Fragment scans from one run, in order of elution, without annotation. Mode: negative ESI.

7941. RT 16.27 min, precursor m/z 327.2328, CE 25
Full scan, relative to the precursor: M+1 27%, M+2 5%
75.007 ... 22
124.154 ... 19
135.905 ... 19
283.243 ... 100
301.203 ... 44
301.243 ... 32

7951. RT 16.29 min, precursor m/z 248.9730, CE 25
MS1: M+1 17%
99.925 ... 1
248.973 ... 100

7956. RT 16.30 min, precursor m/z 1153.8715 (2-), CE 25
152.995 ... 11
255.233 ... 40
279.233 ... 57
280.236 ... 13
281.248 ... 100
282.253 ... 17
301.199 ... 9
301.234 ... 17
391.226 ... 16
415.228 ... 11
417.243 ... 9
713.496 ... 15
713.995 ... 9
915.880 ... 8

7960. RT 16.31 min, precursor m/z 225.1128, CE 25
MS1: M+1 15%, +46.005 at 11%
163.887 ... 16
164.895 ... 29
181.086 ... 26
181.122 ... 27
181.159 ... 16
192.890 ... 16
207.102 ... 34
225.113 ... 100

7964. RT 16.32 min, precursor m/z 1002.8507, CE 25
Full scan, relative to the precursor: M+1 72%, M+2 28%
230.080 ... 14
283.243 ... 23
327.234 ... 100
452.103 ... 11
557.315 ... 11
812.775 ... 12
987.020 ... 11

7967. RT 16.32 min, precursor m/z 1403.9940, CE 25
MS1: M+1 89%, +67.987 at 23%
78.958 ... 25
96.969 ... 5
110.950 ... 5
152.995 ... 35
201.206 ... 5
204.033 ... 5
255.233 ... 100
256.236 ... 7
281.248 ... 43
391.226 ... 48
409.235 ... 17
417.236 ... 6
673.480 ... 60
1403.995 ... 59

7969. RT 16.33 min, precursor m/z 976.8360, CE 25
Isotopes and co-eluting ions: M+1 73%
179.933 ... 12
231.220 ... 11
283.243 ... 25
327.233 ... 100
558.452 ... 11
601.603 ... 12

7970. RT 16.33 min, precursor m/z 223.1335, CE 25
86.887 ... 11
110.946 ... 10
146.898 ... 31
161.884 ... 55
162.893 ... 100
179.071 ... 21
179.107 ... 22
181.123 ... 15
190.888 ... 77
223.132 ... 77

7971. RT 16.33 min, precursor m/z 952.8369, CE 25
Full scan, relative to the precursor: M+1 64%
88.115 ... 30
105.996 ... 30
277.217 ... 100
397.807 ... 31

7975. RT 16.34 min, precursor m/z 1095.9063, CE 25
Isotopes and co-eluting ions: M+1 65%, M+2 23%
78.958 ... 4
115.098 ... 3
168.042 ... 15
255.233 ... 13
281.249 ... 14
283.264 ... 4
301.220 ... 6
751.613 ... 8
753.629 ... 25
779.644 ... 31
1035.885 ... 100

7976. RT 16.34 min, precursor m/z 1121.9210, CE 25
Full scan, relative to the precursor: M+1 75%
78.958 ... 5
168.042 ... 19
214.081 ... 3
281.249 ... 29
283.265 ... 6
301.203 ... 12
301.247 ... 8
307.267 ... 3
724.562 ... 4
777.628 ... 13
779.644 ... 55
1014.272 ... 4
1061.640 ... 4
1061.898 ... 100

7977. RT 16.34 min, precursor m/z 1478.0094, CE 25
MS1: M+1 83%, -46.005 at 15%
78.958 ... 22
152.995 ... 48
279.233 ... 100
280.236 ... 14
281.249 ... 21
301.217 ... 22
307.264 ... 13
309.277 ... 8
415.224 ... 44
433.237 ... 15
696.464 ... 8
697.484 ... 13
723.495 ... 22
1477.999 ... 39

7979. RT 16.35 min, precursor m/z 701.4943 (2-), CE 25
152.995 ... 11
182.992 ... 4
255.233 ... 69
256.237 ... 11
279.232 ... 6
281.249 ... 100
282.251 ... 13
301.220 ... 12
391.226 ... 27
417.242 ... 8
518.727 ... 3
701.502 ... 7
727.913 ... 4
1381.979 ... 3

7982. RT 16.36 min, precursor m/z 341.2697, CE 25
75.008 ... 100
89.023 ... 33
89.954 ... 19
281.089 ... 31
283.263 ... 53
286.348 ... 20
297.243 ... 59
341.272 ... 21

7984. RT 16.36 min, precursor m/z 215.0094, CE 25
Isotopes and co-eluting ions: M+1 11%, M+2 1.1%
214.961 ... 1
214.970 ... 1
215.009 ... 100
215.048 ... 1
215.059 ... 1
215.071 ... 1
215.127 ... 1

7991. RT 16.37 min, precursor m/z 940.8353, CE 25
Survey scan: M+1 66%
168.144 ... 21
279.232 ... 100
427.503 ... 25
482.353 ... 24
580.662 ... 22
609.555 ... 23

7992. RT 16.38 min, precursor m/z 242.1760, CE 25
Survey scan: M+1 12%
225.149 ... 13
242.176 ... 100

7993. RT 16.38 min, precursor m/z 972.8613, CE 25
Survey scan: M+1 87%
99.974 ... 3
101.078 ... 2
279.233 ... 100
301.234 ... 3
500.508 ... 3
843.961 ... 3

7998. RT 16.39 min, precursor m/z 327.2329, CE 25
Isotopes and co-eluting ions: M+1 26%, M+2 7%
75.007 ... 25
134.945 ... 12
283.242 ... 58
301.204 ... 32
301.246 ... 32
327.229 ... 100

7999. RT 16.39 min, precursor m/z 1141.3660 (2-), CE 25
94.046 ... 12
152.996 ... 12
255.233 ... 51
256.238 ... 11
279.233 ... 18
281.248 ... 100
291.618 ... 12
301.213 ... 55
391.225 ... 22
477.792 ... 12
701.503 ... 15

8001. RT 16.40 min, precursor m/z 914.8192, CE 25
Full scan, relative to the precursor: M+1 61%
93.129 ... 22
205.197 ... 22
230.190 ... 25
234.877 ... 21
279.232 ... 100
454.087 ... 21
625.331 ... 23
653.782 ... 26
739.004 ... 23
897.574 ... 25

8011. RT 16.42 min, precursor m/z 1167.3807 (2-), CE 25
152.995 ... 18
255.233 ... 71
279.232 ... 26
280.235 ... 10
281.249 ... 100
282.254 ... 14
301.213 ... 23
307.264 ... 11
391.227 ... 26
417.241 ... 10
701.496 ... 15
701.996 ... 20
714.502 ... 16
1653.150 ... 9

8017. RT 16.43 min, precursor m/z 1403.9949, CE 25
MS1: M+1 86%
78.958 ... 25
96.969 ... 4
152.995 ... 37
155.999 ... 3
255.233 ... 100
281.248 ... 53
391.225 ... 55
409.235 ... 22
417.242 ... 8
673.482 ... 70
729.508 ... 8
809.479 ... 6
1036.392 ... 3
1403.995 ... 62

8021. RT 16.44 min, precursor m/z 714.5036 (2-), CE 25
152.995 ... 18
190.887 ... 7
251.043 ... 7
255.232 ... 76
256.237 ... 9
279.233 ... 100
280.237 ... 13
281.249 ... 85
282.253 ... 20
283.264 ... 11
307.265 ... 27
391.226 ... 23
660.029 ... 7
714.509 ... 46

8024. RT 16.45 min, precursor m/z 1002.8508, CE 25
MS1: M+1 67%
222.164 ... 17
283.242 ... 19
300.203 ... 17
301.220 ... 41
319.153 ... 18
327.230 ... 100
454.449 ... 17
651.988 ... 17

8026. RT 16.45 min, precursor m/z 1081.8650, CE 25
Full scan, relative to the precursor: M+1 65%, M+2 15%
110.935 ... 56
176.204 ... 51
255.232 ... 78
290.712 ... 44
301.229 ... 48
502.339 ... 52
825.626 ... 75
936.524 ... 58
1081.864 ... 100

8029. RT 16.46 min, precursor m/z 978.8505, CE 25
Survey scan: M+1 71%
140.353 ... 14
220.588 ... 14
301.215 ... 54
303.233 ... 100
322.500 ... 16
365.400 ... 16

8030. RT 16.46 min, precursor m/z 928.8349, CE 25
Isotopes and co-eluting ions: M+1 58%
167.029 ... 4
193.854 ... 4
253.217 ... 29
255.233 ... 100
281.249 ... 14
301.213 ... 24
520.919 ... 4
541.065 ... 4
553.186 ... 4
723.344 ... 5
827.960 ... 4

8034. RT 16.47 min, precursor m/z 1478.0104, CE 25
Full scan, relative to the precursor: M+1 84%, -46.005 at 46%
78.958 ... 27
152.995 ... 46
279.233 ... 100
280.237 ... 14
281.248 ... 23
301.227 ... 26
307.265 ... 16
309.280 ... 10
415.225 ... 42
433.236 ... 16
696.466 ... 9
697.478 ... 21
723.495 ... 23
1478.009 ... 44

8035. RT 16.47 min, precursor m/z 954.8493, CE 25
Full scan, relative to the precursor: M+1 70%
110.944 ... 5
279.232 ... 100
281.248 ... 94
301.230 ... 15
302.175 ... 4
346.827 ... 5
427.826 ... 4
438.364 ... 5
779.462 ... 5
882.592 ... 5
889.355 ... 5

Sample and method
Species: Mus musculus
Mass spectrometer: Thermo Q Exactive Plus Orbitrap
Preparation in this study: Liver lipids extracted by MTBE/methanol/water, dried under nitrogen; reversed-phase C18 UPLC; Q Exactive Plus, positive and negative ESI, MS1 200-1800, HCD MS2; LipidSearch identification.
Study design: Hepatic lipidomics in mice tests how overexpressed LBP (LBP knock-in) changes liver lipid composition on normal or 16-week high-fat diet. A second set compares wild-type mice after 24 h fasting with and without 3 h N-acetylcysteine treatment.
Method: negative mode, reversed phase C18
Genotype: wild type
Material: liver
Treatment: 24 h fasting, no NAC
Project: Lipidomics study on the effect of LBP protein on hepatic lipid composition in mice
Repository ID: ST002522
